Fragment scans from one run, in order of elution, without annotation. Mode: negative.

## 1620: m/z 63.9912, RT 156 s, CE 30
(63.9913,100)

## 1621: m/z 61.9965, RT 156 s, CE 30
(61.9870,100)

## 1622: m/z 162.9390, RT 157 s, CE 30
(61.9870,100)  (116.9197,14)

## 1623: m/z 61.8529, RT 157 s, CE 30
(61.9870,100)

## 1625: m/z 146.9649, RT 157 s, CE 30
(61.9870,100)

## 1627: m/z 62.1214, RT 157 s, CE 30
(61.9870,100)

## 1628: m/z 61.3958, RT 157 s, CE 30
(61.3927,19)  (61.3964,100)  (61.5779,31)  (61.8550,57)

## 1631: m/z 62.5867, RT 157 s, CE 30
(61.9869,100)  (62.9839,3)  (62.9910,1)

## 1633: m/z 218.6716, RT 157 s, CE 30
(61.3344,71)  (62.1276,74)  (63.3315,69)  (69.5231,68)  (74.0288,72)  (140.3965,67)  (151.1727,100)

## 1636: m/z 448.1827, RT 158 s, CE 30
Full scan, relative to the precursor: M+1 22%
(61.9870,100)

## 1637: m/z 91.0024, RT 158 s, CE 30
(51.3843,100)

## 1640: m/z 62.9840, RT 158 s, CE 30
(62.9841,100)  (62.9910,31)

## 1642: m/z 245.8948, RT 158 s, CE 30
(61.9870,100)  (199.9013,41)  (245.8948,42)

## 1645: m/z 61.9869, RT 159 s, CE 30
(61.9870,100)

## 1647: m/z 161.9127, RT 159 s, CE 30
(61.9870,13)  (115.9196,100)  (161.9128,29)

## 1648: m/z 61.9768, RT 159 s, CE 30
(61.9870,100)

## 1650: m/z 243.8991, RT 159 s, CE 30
(61.9870,100)  (197.9060,43)  (243.8994,42)

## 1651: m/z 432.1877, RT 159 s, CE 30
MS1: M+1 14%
(61.9870,100)

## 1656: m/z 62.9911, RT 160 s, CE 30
(62.9841,100)  (62.9909,30)

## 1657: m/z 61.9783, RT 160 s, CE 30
(61.9870,100)

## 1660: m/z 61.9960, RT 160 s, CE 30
(61.9870,100)

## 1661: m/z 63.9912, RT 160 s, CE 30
(63.9913,100)

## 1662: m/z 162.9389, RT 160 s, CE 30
(61.9870,100)  (116.9197,13)

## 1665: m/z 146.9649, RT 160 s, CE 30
(61.9870,100)

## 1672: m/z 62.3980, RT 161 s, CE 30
(61.9870,100)

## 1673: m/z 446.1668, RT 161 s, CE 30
(61.9870,100)

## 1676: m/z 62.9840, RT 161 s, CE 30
(62.9841,100)  (62.9910,31)

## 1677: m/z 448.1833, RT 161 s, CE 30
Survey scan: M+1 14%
(61.9870,100)

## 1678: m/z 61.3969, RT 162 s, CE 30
(61.3981,63)  (61.5803,67)  (61.7239,9)  (61.8522,100)

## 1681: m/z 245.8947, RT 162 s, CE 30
(61.9870,100)  (199.9013,40)  (245.8947,40)

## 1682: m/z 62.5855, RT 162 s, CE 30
(61.9869,100)  (62.9839,3)  (62.9910,1)

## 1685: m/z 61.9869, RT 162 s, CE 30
(61.9870,100)

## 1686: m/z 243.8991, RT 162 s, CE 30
(61.9870,100)  (197.9060,42)  (243.8993,38)

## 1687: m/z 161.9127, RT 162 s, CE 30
(61.9870,8)  (115.9195,100)  (161.9128,27)

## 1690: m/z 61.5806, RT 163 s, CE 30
(61.9870,100)

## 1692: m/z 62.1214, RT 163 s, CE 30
(61.9870,100)

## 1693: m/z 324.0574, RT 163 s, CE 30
(61.9870,100)  (175.0242,7)

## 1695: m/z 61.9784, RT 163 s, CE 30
(61.9870,100)

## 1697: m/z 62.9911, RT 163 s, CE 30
(62.9841,100)  (62.9910,30)

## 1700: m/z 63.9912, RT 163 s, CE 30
(63.9912,100)

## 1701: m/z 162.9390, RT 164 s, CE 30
(61.9870,100)  (116.9197,12)

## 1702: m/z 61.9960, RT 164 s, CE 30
(61.9870,100)

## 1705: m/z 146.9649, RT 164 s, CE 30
(61.9870,100)

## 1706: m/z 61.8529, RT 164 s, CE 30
(61.9870,100)

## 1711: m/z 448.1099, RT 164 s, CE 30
(61.9870,100)

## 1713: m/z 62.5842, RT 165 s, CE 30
(61.9869,100)  (62.9839,3)  (62.9909,1)

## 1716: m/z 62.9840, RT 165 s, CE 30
(62.9841,100)  (62.9910,31)

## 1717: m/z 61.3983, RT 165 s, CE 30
(61.3979,79)  (61.5805,44)  (61.7237,18)  (61.8527,100)

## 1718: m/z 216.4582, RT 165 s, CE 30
(122.1219,23)  (124.8904,42)  (188.8949,100)

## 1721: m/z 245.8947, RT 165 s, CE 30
(61.9870,100)  (199.9012,39)  (245.8947,38)

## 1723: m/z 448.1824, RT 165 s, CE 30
(61.9870,100)

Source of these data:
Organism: Arabidopsis thaliana
Acquired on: Thermo Q Exactive HF hybrid Orbitrap
Material: plant tissue
Method: HILIC amide, negative mode
Study: Arabidopsis Nit1 knockout metabolomics
Accession: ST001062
